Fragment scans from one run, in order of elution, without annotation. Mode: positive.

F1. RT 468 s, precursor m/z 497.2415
102.058 (8)
107.081 (6)
168.067 (6)
178.991 (6)
241.122 (6)
301.142 (7)
379.157 (6)
439.167 (7)
495.224 (7)
497.243 (100)

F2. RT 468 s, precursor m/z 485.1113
119.006 (6)
157.100 (6)
162.057 (6)
200.137 (6)
283.262 (6)
301.061 (8)
381.222 (6)
382.850 (6)
482.309 (12)
485.109 (100)

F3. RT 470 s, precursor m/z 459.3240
111.962 (14)
119.936 (14)
123.112 (14)
169.041 (17)
191.105 (20)
225.066 (100)
226.071 (28)
227.064 (40)
271.126 (16)
281.053 (18)

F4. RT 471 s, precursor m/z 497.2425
158.971 (4)
205.120 (4)
244.933 (4)
248.148 (4)
256.262 (4)
313.214 (5)
385.147 (5)
441.217 (6)
494.574 (5)
497.242 (100)

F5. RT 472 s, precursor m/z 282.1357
207.090 (63)
208.099 (44)
214.099 (46)
215.109 (55)
222.116 (100)
223.121 (37)
229.122 (34)
231.124 (43)
233.108 (29)
252.124 (77)

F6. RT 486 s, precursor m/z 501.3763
122.060 (6)
133.098 (6)
158.091 (5)
186.130 (6)
299.246 (5)
301.189 (5)
334.274 (5)
335.984 (5)
401.271 (5)
501.375 (100)

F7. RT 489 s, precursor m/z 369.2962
109.100 (9)
143.093 (8)
259.063 (10)
283.258 (10)
291.030 (8)
324.326 (17)
327.230 (17)
363.228 (13)
366.387 (8)
369.295 (100)

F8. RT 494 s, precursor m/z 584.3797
177.052 (18)
198.128 (18)
313.212 (64)
314.214 (27)
520.312 (21)
563.521 (27)
577.677 (24)
581.526 (33)
582.525 (32)
584.381 (100)

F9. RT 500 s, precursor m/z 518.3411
177.053 (13)
248.139 (13)
321.225 (13)
325.250 (12)
354.114 (11)
403.232 (20)
515.388 (31)
516.265 (17)
516.395 (28)
518.339 (100)

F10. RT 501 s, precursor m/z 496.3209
177.110 (13)
184.036 (13)
209.108 (14)
240.263 (13)
326.001 (12)
326.877 (16)
344.888 (21)
446.250 (13)
494.555 (22)
496.321 (100)

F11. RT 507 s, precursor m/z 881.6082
117.088 (4)
164.010 (4)
205.141 (4)
313.207 (5)
335.789 (4)
354.182 (4)
394.214 (4)
459.073 (4)
591.094 (4)
881.609 (100)

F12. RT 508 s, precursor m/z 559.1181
225.053 (6)
240.919 (4)
282.039 (4)
299.055 (4)
301.056 (5)
301.202 (7)
303.155 (4)
355.069 (5)
357.060 (8)
559.117 (100)

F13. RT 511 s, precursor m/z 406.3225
130.915 (9)
136.064 (12)
222.099 (8)
321.198 (11)
321.263 (9)
325.198 (11)
339.217 (28)
360.317 (100)
361.317 (13)
406.318 (52)

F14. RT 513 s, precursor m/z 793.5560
160.091 (7)
198.974 (6)
207.131 (7)
327.225 (7)
327.239 (6)
339.284 (6)
406.324 (14)
736.476 (7)
791.475 (47)
793.556 (100)

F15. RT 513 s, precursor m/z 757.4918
95.083 (6)
164.008 (10)
176.989 (9)
184.072 (19)
195.002 (100)
251.236 (5)
563.499 (14)
564.508 (10)
613.507 (5)
757.491 (15)

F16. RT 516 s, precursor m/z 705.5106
165.162 (1)
184.073 (1)
300.889 (1)
351.250 (2)
406.320 (1)
563.500 (3)
564.510 (1)
565.518 (8)
566.523 (3)
705.510 (100)

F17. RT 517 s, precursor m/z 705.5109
95.085 (4)
109.099 (2)
213.120 (2)
239.235 (3)
253.253 (3)
325.278 (2)
563.500 (6)
565.520 (14)
566.522 (12)
705.510 (100)

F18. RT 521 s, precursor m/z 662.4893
105.069 (8)
135.117 (8)
153.102 (9)
163.910 (9)
285.162 (8)
301.140 (10)
339.294 (10)
563.529 (8)
613.403 (8)
662.488 (100)

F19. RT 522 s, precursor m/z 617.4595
125.994 (2)
236.062 (2)
311.945 (2)
413.970 (2)
475.990 (2)
477.993 (2)
540.005 (8)
558.018 (2)
611.938 (2)
617.460 (100)

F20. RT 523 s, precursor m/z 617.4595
242.866 (3)
351.958 (5)
393.968 (4)
415.977 (3)
455.980 (3)
457.987 (3)
477.989 (5)
540.005 (12)
558.020 (8)
617.457 (100)

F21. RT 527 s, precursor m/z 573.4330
90.977 (4)
121.101 (7)
135.082 (6)
135.118 (7)
161.006 (5)
163.153 (6)
293.218 (6)
407.218 (5)
511.441 (6)
573.435 (100)

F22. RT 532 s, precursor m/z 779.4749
146.989 (18)
176.993 (28)
195.002 (96)
198.975 (100)
301.206 (26)
589.514 (41)
776.511 (26)
777.466 (17)
777.570 (36)
779.475 (99)

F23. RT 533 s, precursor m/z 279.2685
85.031 (12)
91.056 (11)
95.988 (10)
121.026 (17)
149.024 (100)
149.049 (13)
150.023 (10)
191.084 (16)
204.089 (12)
205.098 (15)

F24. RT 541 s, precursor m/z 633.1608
146.093 (6)
225.070 (5)
281.054 (5)
299.066 (5)
301.064 (8)
329.251 (11)
357.073 (6)
493.430 (6)
631.455 (6)
633.162 (100)

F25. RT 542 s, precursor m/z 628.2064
207.036 (28)
223.070 (45)
225.048 (37)
285.017 (57)
286.018 (29)
299.067 (54)
343.229 (35)
355.077 (100)
356.077 (49)
359.032 (25)

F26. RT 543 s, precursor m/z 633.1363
133.051 (17)
146.091 (36)
329.235 (21)
357.059 (23)
373.218 (19)
380.235 (22)
448.354 (17)
495.425 (19)
505.333 (17)
633.136 (100)

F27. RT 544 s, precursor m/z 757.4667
176.985 (6)
184.067 (35)
194.996 (100)
196.003 (6)
501.231 (5)
563.481 (12)
585.467 (8)
589.495 (12)
613.492 (6)
757.462 (12)

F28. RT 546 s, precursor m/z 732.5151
111.112 (8)
184.064 (45)
265.239 (9)
563.477 (29)
564.476 (9)
591.506 (100)
592.508 (45)
593.508 (11)
728.961 (10)
729.466 (9)

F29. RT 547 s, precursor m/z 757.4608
95.080 (5)
120.960 (5)
184.065 (26)
194.994 (100)
563.476 (15)
564.483 (6)
585.457 (7)
589.486 (10)
613.483 (6)
757.464 (15)

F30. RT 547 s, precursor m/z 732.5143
109.095 (10)
149.126 (10)
184.065 (94)
265.238 (16)
563.473 (38)
564.474 (17)
591.503 (100)
592.508 (41)
593.511 (12)
728.964 (15)

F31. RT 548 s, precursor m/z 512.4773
102.088 (10)
228.221 (14)
256.249 (100)
257.253 (34)
274.257 (11)
274.293 (12)
283.249 (74)
284.251 (41)
312.279 (12)
512.479 (59)

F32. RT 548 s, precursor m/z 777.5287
172.113 (13)
184.068 (19)
198.966 (53)
409.250 (19)
438.273 (15)
441.214 (14)
590.484 (21)
733.425 (15)
776.002 (16)
777.527 (100)

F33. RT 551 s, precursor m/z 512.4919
89.078 (11)
102.088 (11)
186.043 (10)
228.223 (19)
256.257 (100)
257.260 (26)
274.261 (14)
283.254 (97)
284.262 (32)
512.490 (68)

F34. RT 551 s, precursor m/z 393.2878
95.082 (18)
107.099 (14)
120.983 (14)
124.079 (14)
147.108 (17)
149.021 (57)
349.228 (20)
391.178 (20)
391.312 (17)
393.289 (100)

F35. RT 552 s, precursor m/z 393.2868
82.072 (7)
95.987 (7)
149.019 (100)
150.025 (21)
168.875 (8)
301.206 (7)
391.206 (7)
391.220 (6)
391.235 (8)
393.290 (40)

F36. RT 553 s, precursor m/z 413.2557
95.086 (9)
170.998 (15)
189.013 (33)
301.133 (46)
302.137 (11)
369.215 (8)
410.463 (10)
411.297 (10)
411.475 (16)
413.255 (100)

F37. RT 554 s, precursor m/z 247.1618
83.061 (12)
98.063 (12)
99.048 (13)
102.108 (10)
107.059 (20)
120.080 (9)
124.084 (100)
148.086 (46)
175.088 (10)
175.117 (10)

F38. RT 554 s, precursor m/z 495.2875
82.945 (5)
127.073 (6)
182.115 (5)
184.884 (5)
213.882 (5)
273.206 (5)
353.255 (5)
455.364 (5)
459.552 (5)
495.288 (100)

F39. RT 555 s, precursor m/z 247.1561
66.991 (6)
83.055 (8)
107.057 (14)
124.082 (100)
125.086 (13)
130.021 (6)
148.081 (30)
149.077 (6)
152.948 (7)
189.103 (7)

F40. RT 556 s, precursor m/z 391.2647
50.923 (11)
121.024 (29)
149.016 (100)
171.039 (11)
185.066 (11)
281.156 (24)
389.235 (22)
389.323 (20)
389.353 (19)
391.267 (18)

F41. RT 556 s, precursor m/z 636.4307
95.078 (8)
211.196 (18)
212.201 (13)
254.240 (10)
285.238 (8)
329.231 (7)
452.428 (8)
495.418 (100)
496.426 (40)
497.426 (12)

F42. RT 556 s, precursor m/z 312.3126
81.067 (11)
91.051 (10)
95.084 (13)
116.107 (19)
158.147 (10)
174.042 (10)
250.108 (9)
256.251 (10)
298.037 (9)
312.313 (100)

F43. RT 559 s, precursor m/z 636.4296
95.080 (8)
109.095 (12)
124.077 (6)
183.167 (9)
211.197 (16)
212.197 (7)
254.236 (8)
495.417 (100)
496.419 (41)
497.424 (12)

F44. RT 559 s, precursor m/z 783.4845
168.102 (9)
175.112 (6)
184.064 (12)
186.114 (7)
194.994 (100)
198.966 (9)
589.495 (8)
780.447 (10)
781.455 (6)
783.479 (17)

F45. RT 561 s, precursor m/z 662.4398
146.087 (9)
149.127 (8)
177.106 (7)
211.194 (16)
225.208 (7)
280.244 (7)
521.429 (100)
522.430 (31)
523.436 (7)
616.371 (8)

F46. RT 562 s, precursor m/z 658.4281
120.964 (46)
164.006 (63)
168.108 (15)
495.427 (59)
496.438 (30)
517.413 (23)
518.411 (19)
521.450 (100)
615.382 (32)
658.428 (21)

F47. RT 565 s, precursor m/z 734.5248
121.093 (3)
124.993 (3)
184.063 (100)
185.066 (7)
563.468 (12)
564.468 (5)
591.497 (28)
592.503 (13)
593.507 (4)
734.522 (6)

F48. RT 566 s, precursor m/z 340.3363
86.089 (12)
88.071 (14)
105.026 (9)
111.097 (10)
112.031 (10)
270.291 (10)
273.751 (10)
324.156 (9)
338.324 (16)
340.338 (100)

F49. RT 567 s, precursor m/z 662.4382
95.081 (10)
124.074 (7)
211.195 (8)
237.211 (13)
280.249 (6)
311.238 (6)
518.403 (8)
521.428 (100)
522.431 (43)
523.432 (14)

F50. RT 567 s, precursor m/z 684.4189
120.960 (64)
164.000 (86)
521.426 (100)
522.431 (67)
543.405 (97)
544.407 (33)
545.418 (42)
547.439 (67)
641.383 (44)
684.414 (58)

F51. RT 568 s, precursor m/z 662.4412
95.080 (5)
109.094 (6)
121.094 (6)
211.196 (10)
237.209 (8)
285.229 (6)
311.240 (5)
521.429 (100)
522.432 (45)
523.438 (13)

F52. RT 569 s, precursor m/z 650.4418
89.057 (10)
99.930 (10)
124.079 (12)
254.233 (21)
282.168 (10)
438.263 (16)
509.431 (100)
510.437 (37)
511.436 (17)
648.709 (23)

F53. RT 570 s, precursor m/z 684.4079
120.958 (63)
121.091 (17)
163.997 (100)
521.418 (40)
522.422 (35)
543.397 (65)
547.433 (32)
641.363 (29)
642.370 (20)
684.405 (54)

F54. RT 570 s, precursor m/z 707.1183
109.093 (17)
300.034 (18)
355.041 (17)
355.262 (21)
357.043 (14)
563.463 (59)
564.466 (35)
565.476 (39)
566.480 (25)
707.118 (100)

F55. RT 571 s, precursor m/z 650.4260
95.079 (14)
123.108 (13)
197.175 (13)
254.227 (13)
509.421 (100)
510.422 (26)
549.478 (10)
648.401 (16)
648.635 (11)
648.689 (10)

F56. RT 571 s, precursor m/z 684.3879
109.090 (21)
120.953 (100)
163.992 (96)
467.260 (25)
521.403 (89)
543.383 (50)
544.389 (28)
547.415 (86)
641.353 (55)
684.389 (58)

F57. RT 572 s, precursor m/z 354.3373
119.021 (5)
144.124 (8)
148.070 (6)
158.142 (8)
186.168 (5)
214.197 (7)
284.266 (58)
284.304 (6)
285.274 (7)
354.336 (100)

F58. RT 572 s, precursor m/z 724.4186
95.076 (8)
117.056 (6)
131.072 (8)
251.212 (10)
294.249 (7)
325.238 (7)
583.413 (100)
584.417 (39)
585.419 (9)
722.377 (7)

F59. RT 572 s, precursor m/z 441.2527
135.113 (20)
142.860 (17)
184.874 (21)
214.224 (17)
247.041 (17)
367.234 (19)
438.454 (100)
439.301 (18)
439.465 (37)
441.257 (71)

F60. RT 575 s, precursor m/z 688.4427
95.078 (15)
109.093 (7)
121.092 (12)
149.122 (9)
237.205 (20)
280.245 (12)
311.237 (10)
547.433 (100)
548.438 (43)
549.442 (20)

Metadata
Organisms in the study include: Staphylococcus aureus, Staphylococcus haemolyticus, Acinetobacter pittii, Pantoea conspicua
Acquired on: maXis
Preparation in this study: 50% MeOH extraction of bacterial isolates; C18 reversed-phase UHPLC, Bruker maXis Impact QTOF, positive mode LC-MS/MS, 5 uL injection.
This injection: extract: 50% methanol; material: bacterial isolate extract; method: C18 reversed phase, positive mode, maXis Impact
Data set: Metabolome vs Metagenome Project
